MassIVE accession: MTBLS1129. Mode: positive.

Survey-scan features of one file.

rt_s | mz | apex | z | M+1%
376 | 313.235 | 1.9e5 | 1 | 13
376 | 269.210 | 5.6e4 | 1 | 15
376 | 752.514 | 5.4e4 | 1 | 36
376 | 708.487 | 1.3e5 | 1 | 32
376 | 246.626 | 7.2e4 | - | -
376 | 476.274 | 7.1e4 | 1 | 20
376 | 492.241 | 3.8e4 | 1 | 18
376 | 449.197 | 3.3e4 | 1 | 19
376 | 357.260 | 3.1e4 | 1 | 17
377 | 454.294 | 7.5e5 | 1 | 17
377 | 436.282 | 7.1e4 | 1 | 19
377 | 454.509 | 3.8e4 | - | -
377 | 366.336 | 2.9e4 | 1 | 24
377 | 713.442 | 2.9e4 | 1 | 33
377 | 664.462 | 1.6e5 | 1 | 29
377 | 494.290 | 1.0e5 | 2 | 52
378 | 597.281 | 4.1e4 | - | -
378 | 987.567 | 3.1e4 | 1 | 43
378 | 669.418 | 4.6e4 | 1 | 29
378 | 518.322 | 2.3e6 | 1 | 19
378 | 267.648 | 1.8e6 | 2 | 22
378 | 580.292 | 2.6e5 | 1 | 20
378 | 478.330 | 2.5e5 | 1 | 20
378 | 459.249 | 1.0e5 | 1 | 17
378 | 268.656 | 8.9e4 | 2 | 20
378 | 276.650 | 8.4e4 | 2 | 26
378 | 498.109 | 5.9e4 | - | -
378 | 765.979 | 3.6e4 | 1 | 55
378 | 267.943 | 3.2e4 | - | -
378 | 259.658 | 3.0e4 | 2 | 38
378 | 500.679 | 2.8e4 | - | -
379 | 496.347 | 7.7e6 | - | -
379 | 497.347 | 4.9e6 | 1 | 17
379 | 496.567 | 1.6e6 | 1 | 16
379 | 515.317 | 1.4e6 | 2 | 50
379 | 991.667 | 9.4e5 | 1 | 46
379 | 496.741 | 4.2e5 | 1 | 44
379 | 496.854 | 4.0e5 | - | -
379 | 599.439 | 3.8e5 | 1 | 23
379 | 762.981 | 3.5e5 | 2 | 76
379 | 497.858 | 2.6e5 | - | -
379 | 534.296 | 1.7e5 | 1 | 18
379 | 497.960 | 1.7e5 | - | -
379 | 507.323 | 1.4e5 | 2 | 55
379 | 518.555 | 9.0e4 | - | -
379 | 496.973 | 6.6e4 | - | -
379 | 526.303 | 6.3e4 | 2 | 52
379 | 356.529 | 5.3e4 | 3 | 53
379 | 515.545 | 5.2e4 | - | -
379 | 184.074 | 5.1e4 | 1 | 6
379 | 499.211 | 4.8e4 | - | -
379 | 280.174 | 4.8e4 | - | -
379 | 754.988 | 4.5e4 | 2 | 95
379 | 524.301 | 4.3e4 | 2 | 37
379 | 991.989 | 3.2e4 | 1 | 20
379 | 620.435 | 2.1e5 | 1 | 27
379 | 625.390 | 5.6e4 | 1 | 27
380 | 766.481 | 3.4e4 | - | -
380 | 581.367 | 6.6e4 | 1 | 26
380 | 576.411 | 3.1e5 | 1 | 24
380 | 309.623 | 5.0e4 | 1 | 11
380 | 520.328 | 4.9e4 | 1 | 11
380 | 528.322 | 4.6e4 | 2 | 46
381 | 522.355 | 6.8e5 | 1 | 18
381 | 332.332 | 1.0e5 | 1 | 20
381 | 280.657 | 8.3e4 | 2 | 27
381 | 532.386 | 3.3e5 | 1 | 22
381 | 400.344 | 2.9e5 | 1 | 20
381 | 544.337 | 1.1e5 | 1 | 22
381 | 537.338 | 8.9e4 | 1 | 23
382 | 488.357 | 2.3e5 | 1 | 21
382 | 493.315 | 1.5e5 | 1 | 22
382 | 104.108 | 1.3e5 | - | -
382 | 444.332 | 1.1e5 | 1 | 23
382 | 421.233 | 4.0e4 | 1 | 17
382 | 472.361 | 3.4e4 | 1 | 24
382 | 427.306 | 3.1e4 | - | -
383 | 449.289 | 1.6e5 | 1 | 22
383 | 428.335 | 2.8e4 | 1 | 22
383 | 405.261 | 1.5e5 | 1 | 19
383 | 361.235 | 8.9e4 | 1 | 20
384 | 125.987 | 9.9e4 | 1 | 3
386 | 259.634 | 9.6e4 | - | -
386 | 475.213 | 7.7e4 | - | -
386 | 518.257 | 5.9e4 | 1 | 19
386 | 480.310 | 1.6e6 | 1 | 17
386 | 502.292 | 1.2e5 | 1 | 19
386 | 462.297 | 8.4e4 | 1 | 20
386 | 339.288 | 7.9e4 | 1 | 19
386 | 480.531 | 6.5e4 | 1 | 10
387 | 426.359 | 2.1e5 | 1 | 20
387 | 520.309 | 7.0e4 | 2 | 50
387 | 485.264 | 6.5e4 | 1 | 19
387 | 478.278 | 3.0e4 | 2 | 42
388 | 544.337 | 2.4e6 | 1 | 18
388 | 544.576 | 7.7e4 | 1 | 4
388 | 522.359 | 4.8e6 | 1 | 52
388 | 280.657 | 7.9e5 | 2 | 23
388 | 522.589 | 4.8e5 | 1 | 18
388 | 541.329 | 1.8e5 | 2 | 49
388 | 522.771 | 1.7e5 | 1 | 41
388 | 522.883 | 1.3e5 | - | -
388 | 560.311 | 1.0e5 | 1 | 21
388 | 523.886 | 8.3e4 | - | -
388 | 272.669 | 5.9e4 | 2 | 41
388 | 524.024 | 4.5e4 | - | -
388 | 438.300 | 3.1e6 | 1 | 20
388 | 499.300 | 1.8e5 | 2 | 49
388 | 504.344 | 9.5e4 | 1 | 21
388 | 606.307 | 9.3e4 | 1 | 25
388 | 266.284 | 4.0e4 | 1 | 19
388 | 438.786 | 3.7e4 | - | -
388 | 997.587 | 3.4e4 | 1 | 45
389 | 482.361 | 2.3e5 | 1 | 20
389 | 460.281 | 2.0e5 | 1 | 17
389 | 438.511 | 1.7e5 | 1 | 19
389 | 238.627 | 1.5e5 | 2 | 19
389 | 433.202 | 7.9e4 | 1 | 17
389 | 438.678 | 6.0e4 | 1 | 34
389 | 457.272 | 3.5e4 | 2 | 49
389 | 476.247 | 7.1e4 | 1 | 17
390 | 481.333 | 8.4e4 | - | -
390 | 502.319 | 6.3e4 | 1 | 19
391 | 214.918 | 9.4e5 | - | -
391 | 84.959 | 8.3e5 | - | -
391 | 279.095 | 5.8e4 | - | -
391 | 284.295 | 3.2e4 | 1 | 19
391 | 572.371 | 2.9e4 | 1 | 28
393 | 383.205 | 2.2e5 | 1 | 14
393 | 342.335 | 2.7e4 | 1 | 22
394 | 510.355 | 1.0e5 | 1 | 22
396 | 524.297 | 6.2e4 | 1 | 24
397 | 464.315 | 1.9e6 | 1 | 17
397 | 459.219 | 8.2e4 | 1 | 16
397 | 464.531 | 7.9e4 | 1 | 9
397 | 502.263 | 5.1e4 | 1 | 20
397 | 486.297 | 9.8e4 | 1 | 18
397 | 251.636 | 7.9e4 | 2 | 22
397 | 530.359 | 3.1e4 | 1 | 23
398 | 508.377 | 1.5e5 | 1 | 23
398 | 570.353 | 3.4e4 | 1 | 25
398 | 548.371 | 1.3e5 | 1 | 23
398 | 368.352 | 1.1e5 | 1 | 24
399 | 506.359 | 5.7e4 | 1 | 22
399 | 468.308 | 3.6e4 | 1 | 18
401 | 510.355 | 2.8e5 | 1 | 20
402 | 327.252 | 2.1e5 | 1 | 14
402 | 283.223 | 8.2e4 | 1 | 14
403 | 464.315 | 1.7e6 | 1 | 16
403 | 464.531 | 6.8e4 | 1 | 7
404 | 452.313 | 2.1e5 | 1 | 18
406 | 125.986 | 9.7e4 | - | -
408 | 490.330 | 4.9e4 | 1 | 22
410 | 428.373 | 8.8e4 | 1 | 22
411 | 452.313 | 2.0e5 | 1 | 19
413 | 482.325 | 7.5e4 | 1 | 20
413 | 341.303 | 5.9e4 | 1 | 20
414 | 524.372 | 3.7e5 | 1 | 20
414 | 546.355 | 5.2e4 | 1 | 22
414 | 104.107 | 4.1e4 | 1 | 6
414 | 281.662 | 3.9e4 | 2 | 28
420 | 425.215 | 2.7e5 | 1 | 15
420 | 285.241 | 5.4e4 | 1 | 18
421 | 482.326 | 1.9e6 | 1 | 19
421 | 504.307 | 2.3e5 | 1 | 18
421 | 464.313 | 1.5e5 | 1 | 20
421 | 341.303 | 1.3e5 | 1 | 18
421 | 260.641 | 8.9e4 | 2 | 24
421 | 482.546 | 8.3e4 | 1 | 13
421 | 520.271 | 4.8e4 | 1 | 18
421 | 482.721 | 2.8e4 | - | -
422 | 477.229 | 3.4e4 | 1 | 18
422 | 522.322 | 7.0e4 | 2 | 50
423 | 546.353 | 2.6e6 | 1 | 21
423 | 546.591 | 9.1e4 | 1 | 8
423 | 524.374 | 3.8e6 | 1 | 46
423 | 281.662 | 3.9e5 | 2 | 24
423 | 524.602 | 3.0e5 | 1 | 19
423 | 524.788 | 1.1e5 | 1 | 41
423 | 562.325 | 1.0e5 | 1 | 23
423 | 524.902 | 8.0e4 | - | -
423 | 487.279 | 8.0e4 | - | -
423 | 525.902 | 5.1e4 | - | -
423 | 506.361 | 4.6e4 | 1 | 25
423 | 526.040 | 2.9e4 | - | -
423 | 631.328 | 2.8e4 | 1 | 24
423 | 543.344 | 9.4e4 | 2 | 55
423 | 608.321 | 7.1e4 | 1 | 27
424 | 290.665 | 3.2e4 | 2 | 30
424 | 104.108 | 1.2e5 | 1 | 5
428 | 508.337 | 5.9e4 | 1 | 22
428 | 425.267 | 3.9e4 | 1 | 24
428 | 413.221 | 6.6e4 | 1 | 19
429 | 550.388 | 2.7e5 | 1 | 21
429 | 311.258 | 8.1e4 | 1 | 17
429 | 329.269 | 5.3e4 | 1 | 18
429 | 237.222 | 5.1e4 | 1 | 16
429 | 184.112 | 4.8e4 | 2 | 21
432 | 341.177 | 4.8e4 | 1 | 19
432 | 303.231 | 2.5e5 | 1 | 16
432 | 572.368 | 6.0e4 | 1 | 23
433 | 445.268 | 4.0e4 | 1 | 19
433 | 466.332 | 4.5e6 | 1 | 36
433 | 488.312 | 7.6e5 | 1 | 17
433 | 466.549 | 3.8e5 | 1 | 17
433 | 466.721 | 1.5e5 | - | -
433 | 252.643 | 1.4e5 | 1 | 11
433 | 466.827 | 1.2e5 | 1 | 48
433 | 294.315 | 9.5e4 | 1 | 19
433 | 504.278 | 9.3e4 | 1 | 18
433 | 485.302 | 8.2e4 | 2 | 46
433 | 461.233 | 6.1e4 | 1 | 20
433 | 522.248 | 2.8e4 | 1 | 28
434 | 456.404 | 2.8e4 | 1 | 26
434 | 508.375 | 2.3e5 | 1 | 19
434 | 530.359 | 1.1e5 | 1 | 20
435 | 510.391 | 1.9e5 | 1 | 20
435 | 532.378 | 1.5e5 | 1 | 20
436 | 341.303 | 3.2e4 | 1 | 21
436 | 548.293 | 5.7e4 | - | -
437 | 526.314 | 2.4e5 | 1 | 18
437 | 279.233 | 2.1e5 | 1 | 16
437 | 317.177 | 4.1e4 | 1 | 18
438 | 508.301 | 3.2e4 | - | -
439 | 492.345 | 2.3e5 | 1 | 20
440 | 337.274 | 1.4e5 | 1 | 18
440 | 263.237 | 1.4e5 | 1 | 16
440 | 377.265 | 1.3e5 | 1 | 16
440 | 197.121 | 9.1e4 | 2 | 20
440 | 245.227 | 7.0e4 | 1 | 17
440 | 439.235 | 6.7e4 | 1 | 21
440 | 355.284 | 6.1e4 | 1 | 20
440 | 374.258 | 4.2e4 | 2 | 42
445 | 492.345 | 2.3e5 | 1 | 19
445 | 514.324 | 2.9e4 | - | -
447 | 373.211 | 1.3e5 | 1 | 17
447 | 367.194 | 1.3e5 | 1 | 18
448 | 329.246 | 6.9e5 | 1 | 18
448 | 385.167 | 5.4e4 | 1 | 22
448 | 311.236 | 4.8e4 | 1 | 21
449 | 305.247 | 3.9e4 | 1 | 19
450 | 214.918 | 9.7e5 | - | -
450 | 84.959 | 7.7e5 | - | -
451 | 214.090 | 4.2e4 | - | -
452 | 352.177 | 3.4e4 | 1 | 21
452 | 237.222 | 1.6e5 | 1 | 14
452 | 311.150 | 3.5e4 | 1 | 21
452 | 219.210 | 5.2e4 | - | -
453 | 742.496 | 8.6e4 | 1 | 36
453 | 307.128 | 4.6e4 | - | -
453 | 735.394 | 5.4e5 | 1 | 35
453 | 714.469 | 1.7e5 | 1 | 35
453 | 473.193 | 1.3e5 | 1 | 20
454 | 719.425 | 3.7e6 | 1 | 51
454 | 719.696 | 2.0e5 | 1 | 23
454 | 741.403 | 1.4e5 | - | -
454 | 719.910 | 7.5e4 | 1 | 23
454 | 719.801 | 7.5e4 | - | -
454 | 720.042 | 5.4e4 | 1 | 47
455 | 717.409 | 1.6e6 | 1 | 41
455 | 733.380 | 8.2e4 | 1 | 36
455 | 717.678 | 6.3e4 | 1 | 18
455 | 259.170 | 4.5e4 | 1 | 17
455 | 327.217 | 3.3e4 | 1 | 31
455 | 305.251 | 4.3e6 | 1 | 24
455 | 287.239 | 5.5e5 | 1 | 17
455 | 361.169 | 2.0e5 | 1 | 18
455 | 343.196 | 2.0e5 | 1 | 15
455 | 269.227 | 1.9e5 | - | -
455 | 305.565 | 1.1e5 | - | -
455 | 221.154 | 8.9e4 | 1 | 13
455 | 235.169 | 4.7e4 | 1 | 17
455 | 306.572 | 4.1e4 | - | -
455 | 118.065 | 3.4e4 | - | -
455 | 349.211 | 4.0e5 | 1 | 15
455 | 675.431 | 3.3e4 | 1 | 38
455 | 359.165 | 3.0e4 | 1 | 20
456 | 368.423 | 6.6e4 | 1 | 23
456 | 480.345 | 4.9e4 | 1 | 20
456 | 715.391 | 4.7e4 | 1 | 43
457 | 282.281 | 2.8e4 | 1 | 20
459 | 331.264 | 4.5e5 | 1 | 19
459 | 387.182 | 3.0e4 | 1 | 22
460 | 375.225 | 1.5e5 | 1 | 17
461 | 263.237 | 1.3e6 | 1 | 16
461 | 245.227 | 3.6e5 | 1 | 14
461 | 337.168 | 2.3e5 | 1 | 17
461 | 281.247 | 7.0e4 | - | -
461 | 782.564 | 4.0e4 | 1 | 33
461 | 319.195 | 4.0e4 | 1 | 18
461 | 335.165 | 3.2e4 | 1 | 20
461 | 481.266 | 2.8e4 | 1 | 19
461 | 325.212 | 1.2e5 | 1 | 14
461 | 780.547 | 5.6e4 | 1 | 42
461 | 461.193 | 3.1e4 | - | -
461 | 804.549 | 3.0e4 | 1 | 36
462 | 393.200 | 4.2e4 | 1 | 16
462 | 265.250 | 3.0e4 | 1 | 16
462 | 339.288 | 5.8e4 | 1 | 19
462 | 357.299 | 3.0e4 | 1 | 22
464 | 313.276 | 1.0e5 | 1 | 17
467 | 282.222 | 7.5e4 | 1 | 19
468 | 512.503 | 3.3e4 | 1 | 32
469 | 339.290 | 3.3e5 | 1 | 16
469 | 357.300 | 1.8e5 | 1 | 18
469 | 265.253 | 1.3e5 | 1 | 15
469 | 247.244 | 4.1e4 | - | -
469 | 379.282 | 1.3e5 | 1 | 17
471 | 307.264 | 1.7e5 | 1 | 17
471 | 363.182 | 5.2e4 | 1 | 20
471 | 351.226 | 3.4e4 | 1 | 17
473 | 90.507 | 4.3e4 | - | -
475 | 139.988 | 1.1e5 | - | -
475 | 141.984 | 3.8e4 | 1 | 17
478 | 494.359 | 6.2e5 | 1 | 21
478 | 494.586 | 2.8e4 | - | -
479 | 516.344 | 2.2e5 | 1 | 19
479 | 538.326 | 5.8e4 | 1 | 22
480 | 385.170 | 7.4e4 | - | -
480 | 279.093 | 5.7e4 | 1 | 8
480 | 125.985 | 2.9e4 | - | -
481 | 520.378 | 1.1e5 | 1 | 22
481 | 333.279 | 8.4e4 | 1 | 20
481 | 377.241 | 5.9e4 | 1 | 18
481 | 389.197 | 3.2e4 | 1 | 23
481 | 406.328 | 3.1e5 | 1 | 18
481 | 542.357 | 4.5e4 | 1 | 24
481 | 338.342 | 1.1e5 | 1 | 19
481 | 540.538 | 3.6e4 | 1 | 33
481 | 488.357 | 3.5e4 | - | -
484 | 198.185 | 7.8e4 | - | -
485 | 395.218 | 4.1e4 | 1 | 19
488 | 835.662 | 3.0e4 | 1 | 43
488 | 780.551 | 1.4e5 | 1 | 38
488 | 804.549 | 6.9e4 | 1 | 34
488 | 782.563 | 5.9e4 | 1 | 35
488 | 493.314 | 5.5e4 | - | -
488 | 537.338 | 4.6e4 | - | -
488 | 481.266 | 4.5e4 | 1 | 19
488 | 681.575 | 3.0e4 | 1 | 38
489 | 697.524 | 1.7e5 | 1 | 30
489 | 806.564 | 5.7e4 | 1 | 33
489 | 265.253 | 4.9e4 | 1 | 17
489 | 828.549 | 3.6e4 | 1 | 41
489 | 581.365 | 3.5e4 | 1 | 27
489 | 327.226 | 2.9e4 | 1 | 18
489 | 483.248 | 1.2e5 | 1 | 17
489 | 495.246 | 7.5e4 | 1 | 19
489 | 449.286 | 5.7e4 | - | -
489 | 461.265 | 5.6e4 | 1 | 19
489 | 405.261 | 4.9e4 | - | -
489 | 473.265 | 3.8e4 | 1 | 18
489 | 413.266 | 4.7e4 | 1 | 22
489 | 361.235 | 2.9e4 | - | -
493 | 284.295 | 3.7e4 | 1 | 19
494 | 196.169 | 2.3e5 | - | -
497 | 310.310 | 3.1e4 | - | -
505 | 708.507 | 3.0e4 | - | -
511 | 605.439 | 3.5e4 | 1 | 31
511 | 561.412 | 4.7e4 | 1 | 30
511 | 517.386 | 4.7e4 | 1 | 26
515 | 413.266 | 1.1e6 | 1 | 16
515 | 391.283 | 6.8e4 | 1 | 21
515 | 413.474 | 4.7e4 | 1 | 10
525 | 338.342 | 1.9e5 | 1 | 18
540 | 279.095 | 5.7e4 | - | -
570 | 279.094 | 5.0e4 | 1 | 15
573 | 553.391 | 9.4e4 | 1 | 26
573 | 531.406 | 4.3e4 | 1 | 36
600 | 279.095 | 4.8e4 | 1 | 14
612 | 429.373 | 4.2e4 | - | -
630 | 279.094 | 4.8e4 | 1 | 20
631 | 111.091 | 3.1e4 | 1 | 7
631 | 124.088 | 6.2e5 | - | -
631 | 125.086 | 4.2e4 | - | -
631 | 118.122 | 3.2e4 | 1 | 6
633 | 102.128 | 4.8e4 | 1 | 6
635 | 144.984 | 2.0e6 | - | -
635 | 103.956 | 1.2e6 | 1 | 1
635 | 146.982 | 9.2e5 | 1 | 3
635 | 405.261 | 7.1e4 | 1 | 21
635 | 145.984 | 6.7e4 | - | -
635 | 413.266 | 4.2e4 | 1 | 24
635 | 106.059 | 2.8e4 | - | -
635 | 493.312 | 1.0e5 | 1 | 24
635 | 449.285 | 9.5e4 | 1 | 20
635 | 537.338 | 9.2e4 | 1 | 24
635 | 581.365 | 7.1e4 | 1 | 27
635 | 625.389 | 4.8e4 | 1 | 24
635 | 463.218 | 2.8e4 | - | -
635 | 165.113 | 4.1e4 | - | -
635 | 158.963 | 3.9e4 | - | -
636 | 848.536 | 3.9e5 | 1 | 14
636 | 874.551 | 1.5e5 | - | -
636 | 349.181 | 1.1e5 | 1 | 12
636 | 230.141 | 8.1e4 | - | -
636 | 305.157 | 6.6e4 | - | -
636 | 261.130 | 6.6e4 | 1 | 9
636 | 876.557 | 3.2e4 | - | -
636 | 393.209 | 3.1e4 | - | -
